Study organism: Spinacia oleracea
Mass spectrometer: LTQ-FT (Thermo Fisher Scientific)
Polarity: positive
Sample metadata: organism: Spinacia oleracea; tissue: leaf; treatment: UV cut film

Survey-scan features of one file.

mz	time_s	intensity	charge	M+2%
309.998	73	7.2e3	-	-
405.207	88	1.4e4	-	-
405.458	88	1.1e4	-	-
1361.771	88	9.8e3	-	-
308.001	88	9.2e3	-	-
818.417	88	7.7e3	2	-
405.207	128	1.1e4	-	-
810.889	128	8.5e3	1	-
304.640	128	7.9e3	-	-
405.458	128	7.3e3	-	-
203.098	128	6.9e3	3	-
810.388	192	9.5e3	2	-
405.207	192	8.3e3	-	-
405.207	207	6.9e3	-	-
309.998	207	6.8e3	1	-
811.921	264	1.9e4	-	-
309.998	264	7.5e3	1	33
810.888	264	7.2e3	1	-
1360.764	264	7.0e3	2	-
405.458	340	2.3e4	-	-
308.001	340	1.4e4	1	96
818.417	340	1.4e4	2	-
270.145	340	1.3e4	3	-
829.393	340	1.2e4	2	-
304.640	340	1.2e4	-	-
203.098	340	1.2e4	3	-
1118.731	340	1.1e4	1	19
270.313	340	1.0e4	-	-
625.278	340	9.3e3	1	-
405.216	340	8.1e3	2	-
1360.768	340	7.3e3	2	-
822.411	340	6.8e3	1	-
691.013	340	6.6e3	-	-
789.741	372	1.9e4	-	-
425.249	372	1.6e4	-	-
490.177	372	1.4e4	-	-
921.356	372	1.4e4	-	-
1105.619	372	1.4e4	-	-
343.124	375	1.3e4	-	-
691.012	375	8.5e3	-	-
446.187	375	7.8e3	-	-
425.251	378	7.3e3	-	-
381.080	380	1.7e4	-	-
361.134	380	1.4e4	-	-
723.197	380	1.0e4	-	-
552.830	380	9.2e3	-	-
235.180	380	7.9e3	-	-
162.558	380	6.6e3	-	-
543.133	380	6.6e3	-	-
162.556	381	2.5e4	-	-
378.036	381	1.8e4	1	-
384.151	381	1.2e4	-	-
564.214	383	1.9e4	-	-
519.178	385	2.3e4	-	-
884.056	389	2.6e4	2	-
118.086	389	2.3e4	-	-
325.201	389	2.1e4	-	-
1105.686	389	1.9e4	-	-
327.736	389	1.7e4	-	-
223.492	389	1.4e4	-	-
117.583	390	1.9e4	-	-
117.582	390	1.8e4	-	-
327.742	390	1.6e4	-	-
223.488	390	1.4e4	-	-
327.746	392	1.5e4	-	-
163.875	392	1.1e4	-	-
345.525	394	2.5e4	-	-
804.433	394	2.3e4	-	-
460.687	394	1.9e4	-	-
502.568	394	1.8e4	-	-
368.550	394	1.7e4	-	-
345.518	394	1.5e4	-	-
1105.632	397	2.3e4	-	-
235.180	399	2.1e4	-	-
495.115	399	1.5e4	-	-
352.260	399	7.7e3	-	-
231.133	403	2.1e4	-	-
394.876	403	1.9e4	-	-
157.097	404	1.6e4	-	-
116.070	404	1.6e4	-	-
364.270	404	1.3e4	-	-
290.956	404	1.0e4	-	-
223.495	404	1.0e4	-	-
1484.541	406	2.6e4	-	-
229.093	406	2.4e4	-	-
359.745	406	8.3e3	-	-
1371.482	408	1.1e4	-	-
811.273	410	2.0e4	-	-
1105.640	410	1.3e4	-	-
384.151	410	1.1e4	-	-
363.069	410	9.7e3	-	-
614.265	410	7.2e3	-	-
162.556	412	1.3e4	-	-
1288.448	412	1.0e4	-	-
1117.891	412	9.0e3	-	-
342.140	412	8.7e3	-	-
204.087	412	8.1e3	-	-
1027.862	412	7.3e3	-	-
705.186	413	2.0e4	1	-
1117.390	413	1.3e4	-	-
289.092	413	1.2e4	-	-
1369.978	413	1.2e4	2	-
361.135	413	1.1e4	-	-
829.284	413	1.0e4	-	-
327.117	413	8.6e3	-	-
204.086	413	8.0e3	-	-
504.193	413	6.9e3	-	-
1108.385	415	1.3e4	2	-
684.257	415	8.8e3	-	-
867.238	415	7.2e3	-	-
725.193	415	6.7e3	-	-
1044.386	417	2.5e4	1	18
691.003	417	2.0e4	-	-
1407.431	417	2.0e4	-	-
552.805	417	1.6e4	-	-
789.713	417	1.6e4	-	-
425.239	417	1.4e4	-	-
1009.347	417	1.3e4	1	-
605.204	417	1.1e4	-	-
1386.503	417	1.1e4	1	-
1206.439	417	9.1e3	1	-
368.539	417	8.3e3	-	-
345.507	417	7.9e3	-	-
1189.914	417	6.6e3	-	-
885.249	419	2.6e4	1	-
864.321	419	2.1e4	1	-
789.731	419	2.0e4	-	-
1066.319	419	1.6e4	-	-
921.344	419	1.5e4	-	-
394.869	419	1.4e4	-	-
425.245	419	1.4e4	-	-
1227.369	419	1.3e4	1	-
1047.305	419	1.2e4	-	-
460.681	419	1.2e4	-	-
368.546	419	9.4e3	-	-
1351.465	419	8.5e3	-	-
951.397	419	7.7e3	-	-
1105.611	421	1.4e4	-	-
783.218	421	1.1e4	-	-
707.223	421	1.0e4	-	-
981.475	421	1.0e4	2	-
495.115	423	1.3e4	-	-
738.152	423	1.0e4	-	-
692.234	423	8.4e3	-	-
263.017	425	2.4e4	-	-
324.060	425	1.3e4	-	-
493.118	425	1.2e4	-	-
379.039	425	1.1e4	-	-
839.235	427	1.6e4	-	-
1139.656	427	1.5e4	1	-
690.990	427	1.3e4	-	-
614.214	427	1.2e4	-	-
1105.562	427	8.5e3	-	-
614.204	427	8.0e3	-	-
552.787	427	7.7e3	-	-
1047.304	431	1.4e4	-	-
249.206	431	8.0e3	-	-
350.117	431	7.9e3	-	-
346.161	432	2.3e4	-	-
829.284	432	1.9e4	-	-
789.724	434	2.5e4	-	-
1381.980	434	1.8e4	-	-
460.679	434	1.8e4	-	-
277.103	434	1.7e4	-	-
1105.595	434	1.7e4	-	-
193.071	434	1.6e4	-	-
324.059	434	1.5e4	-	-
394.863	434	9.0e3	-	-
325.189	434	7.1e3	-	-
299.134	436	2.6e4	-	-
691.042	436	2.2e4	-	-
177.040	436	2.1e4	-	-
177.039	436	2.0e4	-	-
789.762	436	1.7e4	-	-
683.144	436	1.4e4	-	-
335.074	436	1.1e4	-	-
428.037	436	1.0e4	-	-
337.090	436	6.9e3	-	-
368.541	438	8.8e3	-	-
552.810	439	1.5e4	-	-
425.240	439	1.1e4	-	-
691.028	441	2.2e4	-	-
552.838	441	2.0e4	-	-
1382.022	441	1.7e4	-	-
502.574	441	1.2e4	-	-
328.160	441	8.9e3	-	-
159.112	441	8.8e3	-	-
345.522	441	7.8e3	-	-
340.124	441	7.2e3	-	-
614.263	443	1.6e4	-	-
1218.777	443	1.3e4	1	-
394.888	443	1.2e4	-	-
366.285	443	1.1e4	-	-
360.150	447	2.4e4	-	-
540.947	447	1.3e4	-	-
723.197	447	6.7e3	-	-
460.666	449	7.9e3	-	-
278.573	451	2.1e4	-	-
263.017	453	7.7e3	-	-
614.249	454	2.1e4	-	-
1139.655	456	1.7e4	-	-
368.552	456	1.0e4	-	-
691.020	458	2.1e4	-	-
478.644	458	2.1e4	2	-
394.876	458	1.4e4	-	-
460.685	458	1.2e4	-	-
649.201	458	9.8e3	-	-
566.158	458	7.1e3	-	-
552.820	459	1.9e4	-	-
394.872	459	1.3e4	-	-
711.128	459	1.1e4	-	-
613.662	459	7.1e3	-	-
406.146	459	7.1e3	-	-
614.238	461	2.2e4	-	-
395.100	461	2.1e4	-	-
419.110	461	1.5e4	-	-
502.567	461	1.3e4	-	-
1381.997	461	1.2e4	-	-
306.580	461	8.2e3	-	-
204.391	461	7.2e3	-	-
394.881	462	1.5e4	-	-
350.117	462	1.2e4	-	-
263.017	462	9.1e3	-	-
359.737	462	7.2e3	-	-
812.420	462	6.6e3	-	-
691.009	464	2.5e4	-	-
614.227	464	2.4e4	-	-
552.810	464	2.0e4	-	-
789.715	464	1.8e4	-	-
502.555	464	1.5e4	-	-
425.241	464	1.5e4	-	-
1105.586	464	1.5e4	-	-
921.328	464	1.5e4	-	-
394.867	464	1.4e4	-	-
460.677	464	1.3e4	-	-
1140.659	464	1.1e4	1	-
368.544	464	1.0e4	-	-
810.388	464	7.7e3	-	-
690.998	465	1.5e4	-	-
552.803	465	1.4e4	-	-
394.862	465	9.6e3	-	-
249.206	465	9.5e3	-	-
460.670	465	9.0e3	-	-
502.548	465	8.9e3	-	-
425.235	465	8.2e3	-	-
368.538	465	6.6e3	-	-
360.150	467	1.4e4	-	-
789.728	467	1.1e4	-	-
650.208	467	9.9e3	-	-
308.001	470	7.8e3	-	-
249.206	476	8.2e3	-	-
789.735	478	8.5e3	-	-
350.117	482	1.3e4	-	-
789.757	488	7.7e3	-	-
551.854	490	7.5e3	-	-
540.947	492	1.5e4	-	-
691.032	492	9.4e3	-	-
235.180	494	2.6e4	-	-
236.184	495	8.2e3	-	-
540.613	500	2.0e4	-	-
307.083	504	1.2e4	-	-
614.231	506	1.1e4	-	-
691.008	506	1.1e4	-	-
249.206	508	6.8e3	-	-
789.701	510	8.5e3	-	-
552.797	510	8.1e3	-	-
691.017	516	9.9e3	-	-
614.247	524	9.1e3	-	-
691.030	524	8.9e3	-	-
691.046	526	8.6e3	-	-
249.206	526	8.2e3	-	-
552.841	526	6.8e3	-	-
614.267	528	8.3e3	-	-
789.738	532	7.5e3	-	-
425.247	532	7.3e3	-	-
691.005	535	1.1e4	-	-
552.808	535	8.2e3	-	-
785.314	535	7.8e3	1	-
789.724	539	7.8e3	-	-
150.058	543	1.8e4	-	-
691.051	543	1.3e4	-	-
614.270	543	1.3e4	-	-
394.891	543	9.8e3	-	-
502.586	543	7.9e3	-	-
425.269	543	7.1e3	-	-
614.248	545	1.0e4	-	-
789.746	545	8.4e3	-	-
307.083	547	1.0e4	-	-
309.998	549	6.6e3	-	-
811.920	551	2.1e4	1	-
350.117	551	1.2e4	-	-
551.353	553	9.3e3	-	-
614.227	555	9.0e3	-	-
552.812	557	7.9e3	-	-
308.001	557	7.0e3	-	-
394.868	557	7.0e3	-	-
236.184	561	6.8e3	-	-
691.017	563	1.0e4	-	-
552.820	563	8.5e3	-	-
789.725	563	8.4e3	-	-
249.206	563	7.1e3	-	-
394.871	563	7.1e3	-	-
425.251	563	6.8e3	-	-
502.561	563	6.7e3	-	-
690.988	571	7.5e3	-	-
614.214	571	6.6e3	-	-
789.711	573	8.1e3	-	-
552.804	575	8.4e3	-	-
210.060	577	1.3e4	-	-
801.309	577	8.3e3	1	-
402.088	579	1.7e4	-	-
210.061	579	1.5e4	-	-
438.981	579	1.2e4	-	-
249.206	579	8.4e3	-	-
691.035	581	1.0e4	-	-
789.751	581	8.3e3	-	-
394.882	581	6.9e3	-	-
769.116	581	6.6e3	-	-
230.990	583	2.4e4	-	-
385.062	583	1.0e4	-	-
906.431	584	1.6e4	2	-
193.035	584	6.9e3	-	-
210.061	586	1.8e4	1	-
542.145	586	1.3e4	-	-
409.020	586	8.9e3	-	-
552.825	588	8.4e3	-	-
789.738	588	7.4e3	-	-
324.207	588	6.6e3	-	-
614.250	590	9.8e3	-	-
234.061	590	6.8e3	-	-
437.973	592	1.3e4	-	-
614.260	594	7.0e3	-	-
409.020	594	6.7e3	-	-
552.816	598	8.0e3	-	-
230.990	600	1.4e4	-	-
614.239	600	7.6e3	-	-
249.206	604	6.6e3	-	-
402.088	606	8.5e3	-	-
230.990	609	1.2e4	-	-
350.117	609	1.0e4	-	-
236.184	618	7.8e3	-	-
789.704	620	1.4e4	-	-
324.060	620	6.6e3	-	-
150.058	621	2.2e4	-	-
150.058	621	1.8e4	-	-
614.219	621	1.7e4	-	-
394.858	621	1.2e4	-	-
502.545	621	1.2e4	-	-
425.231	621	1.1e4	-	-
368.535	621	8.6e3	-	-
540.098	621	8.1e3	-	-
614.243	623	1.4e4	-	-
552.820	623	1.2e4	-	-
789.734	623	1.1e4	-	-
394.873	623	1.1e4	-	-
502.564	623	9.5e3	-	-
425.247	623	8.7e3	-	-
460.684	623	8.4e3	-	-
368.549	623	7.1e3	-	-
691.004	627	9.8e3	-	-
614.233	627	9.5e3	-	-
249.206	627	7.9e3	-	-
552.813	627	7.4e3	-	-
330.119	633	1.1e4	-	-
690.996	637	1.1e4	-	-
308.091	637	9.1e3	-	-
552.804	639	1.1e4	-	-
502.550	639	7.1e3	-	-
309.998	639	7.1e3	-	-
425.236	639	6.9e3	-	-
524.590	641	1.0e4	-	-
690.980	643	1.1e4	-	-
614.207	643	1.1e4	-	-
552.788	643	1.0e4	-	-
394.850	643	7.4e3	-	-
614.232	645	8.1e3	-	-
403.097	645	7.9e3	2	-
307.084	647	1.3e4	2	-
403.097	647	8.2e3	2	-
460.669	647	7.1e3	-	-
499.111	649	9.0e3	2	-
385.062	651	2.3e4	1	-
230.990	651	2.1e4	-	-
210.060	651	1.5e4	-	-
234.061	651	1.0e4	1	-
409.020	651	9.5e3	-	-
577.089	651	8.4e3	-	-
631.009	651	7.3e3	-	-
210.061	653	2.4e4	-	-
402.088	653	2.3e4	1	-
769.117	653	1.6e4	-	-
210.061	653	1.5e4	-	-
542.145	653	1.4e4	1	-
438.981	653	1.2e4	-	-
786.144	653	1.2e4	1	-
193.035	653	1.1e4	-	-
437.973	655	1.3e4	-	-
614.206	655	9.4e3	-	-
801.309	655	8.2e3	1	-
552.798	657	9.4e3	-	-
